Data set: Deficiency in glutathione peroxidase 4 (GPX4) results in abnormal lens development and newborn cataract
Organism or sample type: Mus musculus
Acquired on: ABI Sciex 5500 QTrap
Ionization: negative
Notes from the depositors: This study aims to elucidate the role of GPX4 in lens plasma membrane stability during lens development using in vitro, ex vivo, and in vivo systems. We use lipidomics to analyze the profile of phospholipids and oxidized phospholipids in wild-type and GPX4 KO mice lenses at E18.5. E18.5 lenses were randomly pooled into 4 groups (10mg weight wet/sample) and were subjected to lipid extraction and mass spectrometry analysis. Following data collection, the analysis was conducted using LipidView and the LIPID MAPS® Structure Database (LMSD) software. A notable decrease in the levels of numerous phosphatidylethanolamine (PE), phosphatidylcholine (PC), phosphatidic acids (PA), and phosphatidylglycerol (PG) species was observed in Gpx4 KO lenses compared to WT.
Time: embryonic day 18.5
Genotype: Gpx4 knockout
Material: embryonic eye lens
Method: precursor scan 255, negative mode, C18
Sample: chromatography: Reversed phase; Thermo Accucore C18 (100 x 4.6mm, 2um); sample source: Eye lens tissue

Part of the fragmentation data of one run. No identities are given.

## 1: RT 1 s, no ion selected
301.25 [278]
315.13 [472]
360.21 [999]
398.00 [666]

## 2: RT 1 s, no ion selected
314.60 [500]
320.00 [666]
378.86 [916]
405.00 [333]
438.86 [999]
778.50 [333]

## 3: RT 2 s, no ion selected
313.29 [176]
360.00 [323]
405.00 [705]
442.00 [235]
452.71 [558]
469.20 [118]
477.43 [294]
531.75 [999]
558.00 [118]

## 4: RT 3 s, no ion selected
321.60 [285]
368.00 [190]
410.50 [999]

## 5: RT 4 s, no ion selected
340.00 [83]
356.00 [166]
419.40 [999]
552.50 [42]
715.25 [166]

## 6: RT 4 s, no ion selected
358.79 [999]
362.71 [214]
483.31 [999]

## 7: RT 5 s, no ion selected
315.00 [999]
367.25 [666]
399.14 [916]
403.69 [833]

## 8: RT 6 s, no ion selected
320.18 [999]
335.12 [285]
352.80 [143]
356.00 [380]
384.60 [571]
412.00 [999]
468.64 [476]
474.71 [143]
513.20 [190]

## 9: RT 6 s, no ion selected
302.86 [500]
314.71 [624]
370.00 [999]
398.79 [749]
409.40 [500]
533.00 [333]

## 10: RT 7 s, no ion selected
304.50 [999]
359.67 [749]
365.00 [749]
379.80 [200]
389.00 [450]
403.85 [550]

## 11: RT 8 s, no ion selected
314.71 [83]
324.00 [611]
341.00 [999]
359.22 [721]
368.71 [83]
480.00 [333]
712.71 [83]

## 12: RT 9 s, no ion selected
359.73 [999]
374.75 [444]
442.82 [555]
447.17 [500]
481.00 [666]

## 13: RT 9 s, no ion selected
334.75 [444]
360.00 [666]
404.79 [999]
418.60 [666]
428.50 [222]
491.71 [166]
718.40 [333]

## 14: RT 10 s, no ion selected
301.80 [166]
322.75 [999]
339.40 [291]
358.80 [333]
362.60 [250]
427.50 [333]
535.00 [375]
642.00 [375]

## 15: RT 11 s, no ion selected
314.50 [70]
358.94 [999]
383.50 [280]
399.00 [473]

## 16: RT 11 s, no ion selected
318.80 [571]
342.00 [285]
358.88 [214]
379.60 [999]
386.15 [178]
405.75 [392]
487.25 [392]
511.50 [71]

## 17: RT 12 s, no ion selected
304.00 [380]
358.00 [190]
512.00 [571]
532.00 [999]
843.60 [285]

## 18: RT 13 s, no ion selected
339.14 [749]
386.20 [250]
391.25 [999]
419.50 [375]
515.40 [375]
531.40 [375]

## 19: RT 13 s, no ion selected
302.88 [375]
339.12 [874]
360.00 [999]
386.50 [125]
431.40 [375]
473.00 [937]

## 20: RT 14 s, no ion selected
358.93 [333]
364.60 [999]
390.40 [233]
398.78 [733]
448.60 [200]
468.00 [400]
513.40 [233]
531.50 [133]
750.25 [400]

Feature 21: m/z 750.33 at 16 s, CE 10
319.08 [190]
331.96 [190]
345.02 [190]
377.91 [523]
385.98 [571]
406.98 [380]
425.95 [285]
453.96 [428]
465.93 [476]
505.81 [428]
507.06 [380]
518.98 [285]
526.94 [285]
535.00 [999]
546.88 [666]
562.98 [571]
563.86 [190]
570.95 [428]
577.89 [190]
585.86 [380]
666.92 [190]
749.94 [619]

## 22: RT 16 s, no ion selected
323.80 [190]
340.43 [476]
346.75 [380]
358.86 [523]
378.20 [190]
403.00 [999]
432.82 [476]
608.29 [143]
778.60 [761]

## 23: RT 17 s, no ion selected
301.14 [324]
342.09 [810]
358.36 [999]
386.75 [216]
439.12 [486]
466.29 [162]
488.00 [324]
532.56 [324]
783.71 [810]

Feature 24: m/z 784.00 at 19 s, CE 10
302.98 [439]
328.10 [804]
338.99 [609]
341.24 [292]
384.05 [439]
395.92 [390]
427.80 [366]
444.90 [292]
468.80 [366]
478.10 [487]
511.02 [341]
526.87 [268]
557.86 [268]
559.88 [731]
579.91 [463]
595.91 [268]
599.99 [341]
619.89 [999]
659.88 [390]
723.96 [585]
743.85 [585]
783.79 [609]

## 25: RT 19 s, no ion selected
304.71 [488]
321.81 [999]
339.64 [377]
344.43 [222]
351.00 [466]
358.91 [178]
400.43 [222]
446.29 [67]

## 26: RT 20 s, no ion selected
301.40 [250]
322.86 [958]
342.75 [624]
376.40 [999]
408.29 [500]
425.83 [416]
443.69 [583]
459.15 [208]
468.50 [83]
473.36 [208]
535.29 [125]

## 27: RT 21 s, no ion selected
319.91 [133]
324.00 [133]
339.40 [266]
358.88 [999]
437.00 [200]
605.00 [67]

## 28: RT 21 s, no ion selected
322.33 [518]
340.22 [999]
354.43 [370]
358.89 [259]
380.38 [370]
390.50 [74]
406.71 [444]
415.50 [74]

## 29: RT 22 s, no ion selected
301.57 [999]
362.00 [799]
377.60 [599]
495.25 [799]

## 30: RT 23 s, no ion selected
320.15 [500]
323.83 [899]
340.75 [799]
358.50 [400]
365.50 [400]
507.57 [999]
513.82 [999]
